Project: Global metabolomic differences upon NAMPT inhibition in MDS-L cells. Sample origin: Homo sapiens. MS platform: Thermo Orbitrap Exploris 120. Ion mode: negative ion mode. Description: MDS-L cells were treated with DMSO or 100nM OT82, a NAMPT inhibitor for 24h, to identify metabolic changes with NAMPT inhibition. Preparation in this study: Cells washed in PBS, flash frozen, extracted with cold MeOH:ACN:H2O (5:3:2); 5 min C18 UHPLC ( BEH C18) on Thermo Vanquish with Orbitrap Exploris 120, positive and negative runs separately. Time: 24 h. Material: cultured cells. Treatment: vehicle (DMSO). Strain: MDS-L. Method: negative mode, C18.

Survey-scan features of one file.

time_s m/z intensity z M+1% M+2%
71 89.024 1.3e5 - - -
71 188.972 5.6e4 - - -
71 121.030 9.6e4 - - -
71 220.996 2.7e4 - - -
71 86.025 1.2e5 - - -
71 160.977 4.4e4 - - -
72 97.041 1.1e5 - - -
72 192.965 5.0e4 - - -
72 284.990 3.9e4 - - -
73 202.987 3.4e5 - - -
73 92.928 1.2e5 - - -
73 112.986 1.2e5 - - -
75 117.929 1.4e5 - - -
75 109.041 8.5e4 - - -
75 72.009 8.3e4 - - -
75 96.009 4.2e4 - - -
75 86.025 1.4e5 - - -
75 97.041 1.1e5 - - -
75 124.040 7.3e4 - - -
75 113.036 8.5e4 - - -
75 65.015 6.2e4 - - -
75 96.960 1.2e5 - - -
75 93.021 1.0e5 - - -
76 312.823 1.4e5 - - -
76 176.950 5.8e4 - - -
76 162.893 3.9e4 - - -
76 97.041 1.1e5 - - -
78 74.025 2.6e5 - - -
78 78.959 1.4e5 - - -
78 121.030 9.8e4 - - -
78 85.004 9.6e4 - - -
78 124.040 7.0e4 - - -
78 178.966 3.0e4 - - -
78 112.986 1.3e5 - - -
78 126.905 8.2e4 - - -
79 94.030 3.0e4 - - -
80 112.986 1.4e5 - - -
81 89.024 1.1e5 - - -
81 94.981 1.0e5 - - -
81 174.955 1.4e5 1 7 -
82 98.025 3.8e5 - - -
82 120.032 1.1e5 - - -
82 69.009 8.1e4 - - -
82 109.041 6.8e4 - - -
82 89.024 1.1e5 - - -
82 113.024 7.1e4 - - -
82 94.030 3.1e4 - - -
82 117.929 1.4e5 - - -
82 114.934 6.4e4 - - -
83 78.959 1.4e5 - - -
83 121.030 1.1e5 - - -
84 118.016 3.4e4 - - -
84 115.051 1.6e5 - - -
84 120.032 1.1e5 - - -
84 93.021 1.2e5 - - -
85 99.020 8.1e4 - - -
85 117.929 1.4e5 - - -
86 121.030 9.4e4 - - -
87 89.024 1.1e5 - - -
88 109.041 7.9e4 - - -
89 147.959 1.4e5 - - -
89 94.981 1.0e5 - - -
89 178.966 2.9e4 - - -
90 93.021 1.1e5 - - -
90 109.041 6.3e4 - - -
90 132.924 3.5e4 - - -
90 97.041 1.0e5 - - -
90 124.040 7.6e4 - - -
92 103.004 4.9e4 - - -
93 174.955 1.4e5 - - -
93 93.021 1.1e5 - - -
93 257.925 3.0e4 - - -
93 121.030 9.8e4 - - -
93 109.041 7.1e4 - - -
94 97.041 1.0e5 1 8 -
94 130.051 2.8e4 - - -
94 112.986 1.3e5 - - -
94 85.004 8.6e4 - - -
94 127.040 3.8e4 - - -
95 97.041 1.1e5 - - -
95 113.036 8.4e4 - - -
95 92.928 1.2e5 - - -
95 121.030 9.7e4 - - -
95 117.019 8.3e4 - - -
95 124.040 7.8e4 - - -
95 271.940 7.4e4 - - -
95 109.041 6.9e4 - - -
96 72.009 8.7e4 - - -
96 145.027 2.8e4 - - -
96 178.966 3.2e4 - - -
96 89.024 1.3e5 - - -
97 86.025 1.3e5 - - -
98 116.035 6.9e4 - - -
98 102.020 4.4e4 - - -
98 75.009 2.2e5 - - -
98 89.024 1.2e5 - - -
98 126.905 7.8e4 - - -
98 115.040 8.5e4 - - -
100 117.929 1.2e5 - - -
100 121.030 1.1e5 - - -
100 93.021 1.1e5 - - -
100 68.014 1.6e5 - - -
100 85.004 9.0e4 - - -
100 113.036 8.8e4 - - -
102 86.025 1.3e5 - - -
102 111.020 4.2e4 - - -
102 94.030 3.4e4 - - -
102 243.062 2.8e4 - - -
102 121.030 1.0e5 - - -
103 282.084 4.7e4 - - -
103 143.991 3.2e4 - - -
103 245.103 9.4e4 - - -
103 84.991 8.3e4 - - -
103 266.089 2.1e5 - - -
103 199.007 4.6e4 - - -
103 207.942 4.0e4 - - -
103 163.953 3.6e4 - - -
103 182.046 3.4e4 - - -
103 137.036 3.1e4 - - -
104 109.041 8.7e4 - - -
104 110.036 3.2e4 - - -
104 134.047 1.9e5 - - -
104 289.945 3.7e4 - - -
104 247.119 1.3e5 - - -
104 302.066 1.1e5 - - -
104 326.111 1.1e5 - - -
104 312.095 7.3e4 - - -
104 176.950 6.9e4 - - -
104 318.974 4.9e4 - - -
104 305.023 4.4e4 - - -
104 186.114 3.9e4 - - -
104 304.959 3.2e4 - - -
104 385.964 2.8e4 - - -
104 277.060 3.1e5 - - -
104 174.955 1.7e5 - - -
104 287.088 1.2e5 - - -
104 201.113 1.1e5 - - -
104 279.057 1.1e5 - - -
104 301.104 1.0e5 - - -
104 97.041 1.0e5 - - -
104 229.108 9.7e4 - - -
104 303.961 8.8e4 - - -
104 122.025 8.2e4 - - -
104 125.036 4.0e4 - - -
104 218.958 3.8e4 - - -
104 137.024 3.2e4 - - -
105 177.968 3.6e5 - - -
105 221.958 3.0e5 1 7 -
105 310.116 2.1e5 - - -
105 273.098 1.4e5 - - -
105 286.071 9.4e4 - - -
105 124.040 8.7e4 - - -
105 296.100 8.6e4 - - -
105 165.019 3.8e4 - - -
105 384.966 3.1e4 - - -
105 217.960 3.1e4 - - -
105 129.976 2.9e4 - - -
105 145.087 2.8e4 - - -
105 96.020 2.7e4 - - -
105 220.960 2.1e5 - - -
105 316.979 1.1e5 - - -
105 375.166 9.2e4 - - -
105 302.963 7.6e4 - - -
105 163.040 4.0e4 - - -
105 85.030 2.2e5 - - -
105 151.043 9.2e4 1 15 -
105 135.045 7.8e4 - - -
105 179.035 5.6e4 - - -
105 291.008 4.3e4 - - -
105 271.070 3.5e4 - - -
105 206.944 2.9e4 - - -
105 327.109 2.9e4 - - -
105 187.009 8.0e4 - - -
105 176.970 7.4e4 - - -
105 143.021 3.2e4 - - -
105 238.913 3.0e4 - - -
106 183.103 1.4e5 - - -
106 106.041 1.2e5 - - -
106 238.969 1.0e5 - - -
106 222.956 8.8e4 - - -
106 130.965 5.0e4 - - -
106 177.041 4.5e4 - - -
106 503.214 4.2e4 - - -
106 160.939 3.6e4 - - -
106 202.026 3.2e4 - - -
106 398.982 2.8e4 - - -
106 151.076 5.7e4 - - -
106 200.129 4.3e4 - - -
106 283.082 3.2e4 - - -
106 104.954 2.9e4 - - -
106 371.135 3.5e4 - - -
106 178.966 3.1e4 - - -
106 140.035 2.9e4 - - -
107 201.026 2.5e5 - - -
107 207.012 1.1e5 - - -
107 182.010 4.7e4 - - -
107 203.023 4.0e4 - - -
107 287.150 2.5e5 - - -
107 231.124 7.3e4 - - -
107 457.208 5.4e4 - - -
107 99.009 5.3e4 - - -
107 385.150 5.1e4 - - -
107 341.124 4.5e4 - - -
107 397.150 3.3e4 - - -
107 162.056 3.2e4 - - -
107 367.140 2.8e4 - - -
107 173.118 2.9e5 - - -
107 403.197 2.8e5 1 24 -
107 401.079 2.7e5 - - -
107 159.103 2.6e5 - - -
107 415.095 2.6e5 - - -
107 213.113 1.6e5 - - -
107 157.087 1.4e5 - - -
107 383.171 7.6e4 - - -
107 171.048 6.7e4 - - -
107 231.160 6.2e4 - - -
107 455.193 5.0e4 - - -
107 485.203 4.1e4 - - -
107 318.119 4.1e4 - - -
107 376.125 4.0e4 - - -
107 427.161 4.0e4 - - -
107 191.056 3.9e4 - - -
107 311.114 3.6e4 - - -
107 337.129 3.3e4 - - -
107 459.187 3.3e4 - - -
107 255.124 1.5e5 - - -
107 165.056 1.4e5 - - -
107 573.176 1.0e5 - - -
107 427.197 6.3e4 - - -
107 443.192 5.9e4 - - -
107 285.182 4.8e4 - - -
107 381.155 4.6e4 - - -
107 309.134 4.2e4 - - -
107 296.082 4.1e4 - - -
107 203.129 3.6e4 - - -
107 351.145 3.0e4 - - -
108 275.150 2.1e5 - - -
108 285.171 1.3e5 - - -
108 357.192 1.2e5 - - -
108 281.139 7.1e4 - - -
108 397.187 6.7e4 - - -
108 287.186 5.6e4 - - -
108 531.245 5.3e4 - - -
108 471.224 5.2e4 - - -
108 425.182 4.9e4 - - -
108 439.197 4.7e4 - - -
108 217.072 4.6e4 - - -
108 374.146 3.7e4 - - -
108 483.224 3.6e4 - - -
108 473.239 3.6e4 - - -
108 411.166 3.5e4 - - -
108 499.218 3.3e4 - - -
108 257.139 3.9e5 1 14 -
108 236.096 2.8e5 - - -
108 283.155 1.5e5 - - -
108 234.064 1.2e5 - - -
108 311.150 9.4e4 - - -
108 211.097 8.9e4 - - -
108 218.986 8.0e4 - - -
108 339.181 6.3e4 - - -
108 411.202 6.3e4 - - -
108 359.207 6.0e4 - - -
108 443.229 5.9e4 - - -
108 441.213 5.5e4 - - -
108 193.090 4.8e4 - - -
108 357.107 4.6e4 - - -
108 469.208 4.6e4 - - -
108 404.156 4.5e4 - - -
108 432.151 4.3e4 - - -
108 485.239 4.0e4 - - -
108 346.114 4.0e4 - - -
108 418.172 3.9e4 - - -
108 395.171 3.9e4 - - -
108 251.129 3.9e4 - - -
108 348.130 3.5e4 - - -
108 373.223 3.4e4 - - -
108 499.255 3.1e4 - - -
108 301.166 3.0e5 1 21 -
108 269.139 2.1e5 - - -
108 273.134 1.9e5 - - -
108 319.133 1.2e5 - - -
108 374.221 1.2e5 - - -
108 347.135 8.8e4 - - -
108 369.192 8.0e4 - - -
108 483.152 7.9e4 - - -
108 131.035 6.8e4 - - -
108 383.207 6.2e4 - - -
108 277.123 6.0e4 - - -
108 455.229 5.3e4 - - -
108 381.192 5.2e4 - - -
108 367.176 4.9e4 - - -
108 262.976 4.8e4 - - -
108 427.234 4.7e4 - - -
108 97.030 3.9e4 - - -
108 360.130 3.6e4 - - -
108 362.146 3.5e4 - - -
108 487.219 3.4e4 - - -
108 416.156 3.0e4 - - -
108 330.120 2.9e4 - - -
108 497.167 3.8e5 1 31 -
108 249.078 3.4e5 2 28 -
108 245.139 2.1e5 - - -
108 355.110 1.2e5 - - -
108 180.056 1.0e5 - - -
108 301.202 6.8e4 - - -
108 181.053 5.7e4 - - -
108 237.113 5.6e4 - - -
108 401.241 4.8e4 - - -
108 457.244 4.6e4 - - -
108 425.218 4.2e4 - - -
108 173.082 4.2e4 - - -
108 501.234 4.0e4 - - -
108 459.224 4.0e4 - - -
108 446.167 3.8e4 - - -
108 325.087 3.1e4 - - -
109 345.155 2.9e5 1 20 -
109 268.983 2.2e5 - - -
109 312.973 1.4e5 - - -
109 289.166 1.3e5 - - -
109 519.149 1.1e5 - - -
109 323.090 1.1e5 - - -
109 217.108 8.8e4 - - -
109 258.171 6.6e4 - - -
109 281.143 5.7e4 - - -
109 514.325 5.6e4 - - -
109 415.234 5.3e4 - - -
109 511.350 5.2e4 - - -
109 111.009 4.8e4 - - -
109 453.212 4.8e4 - - -
109 235.101 4.6e4 - - -
109 289.093 4.4e4 - - -
109 287.114 2.3e5 - - -
109 487.306 1.6e5 - - -
109 301.121 1.4e5 - - -
109 162.046 9.7e4 - - -
109 113.024 9.1e4 - - -
109 381.132 8.7e4 - - -
109 243.087 7.8e4 - - -
109 163.025 7.0e4 - - -
109 333.119 6.1e4 - - -
109 207.103 5.7e4 - - -
109 489.303 5.3e4 - - -
109 511.183 4.8e4 - - -
109 369.132 4.3e4 - - -
109 227.041 3.7e4 - - -
109 391.161 3.7e4 - - -
109 434.167 3.5e4 - - -
109 227.129 2.5e5 - - -
109 303.145 1.8e5 - - -
109 389.182 1.7e5 - - -
109 279.127 1.6e5 - - -
109 259.119 1.4e5 - - -
109 343.176 1.3e5 - - -
109 262.096 1.1e5 - - -
109 351.121 6.8e4 - - -
109 259.082 5.3e4 - - -
109 219.088 5.2e4 - - -
109 245.176 5.2e4 - - -
109 385.223 5.1e4 - - -
109 397.223 4.9e4 - - -
109 259.191 4.9e4 - - -
109 395.148 4.2e4 - - -
109 353.197 3.6e4 - - -
109 487.255 3.5e4 - - -
110 115.076 3.3e5 - - -
110 89.024 1.8e5 - - -
110 375.166 1.7e5 - - -
110 389.218 1.1e5 - - -
110 199.098 9.7e4 - - -
110 275.114 8.8e4 - - -
110 211.061 8.1e4 - - -
110 321.111 7.5e4 - - -
110 448.307 7.0e4 - - -
110 283.103 6.8e4 - - -
110 355.213 5.2e4 - - -
110 258.107 5.1e4 - - -
110 289.129 1.6e5 - - -
110 249.153 1.5e5 - - -
110 359.135 1.1e5 - - -
110 297.171 9.9e4 - - -
110 213.077 6.6e4 - - -
110 344.979 6.3e4 - - -
110 367.134 6.1e4 - - -
110 573.292 6.0e4 - - -
110 313.148 5.9e4 - - -
110 295.155 5.2e4 - - -
110 207.051 5.2e4 - - -
110 277.129 4.5e4 - - -
110 195.066 4.2e4 - - -
110 335.127 3.4e4 - - -
110 157.069 1.0e5 - - -
110 73.030 8.9e4 - - -
110 319.176 8.5e4 - - -
110 380.051 7.1e4 - - -
110 345.119 6.3e4 - - -
110 311.186 6.3e4 - - -
110 327.109 5.2e4 - - -
110 325.148 4.6e4 - - -
110 185.082 2.9e5 - - -
110 365.137 2.4e5 - - -
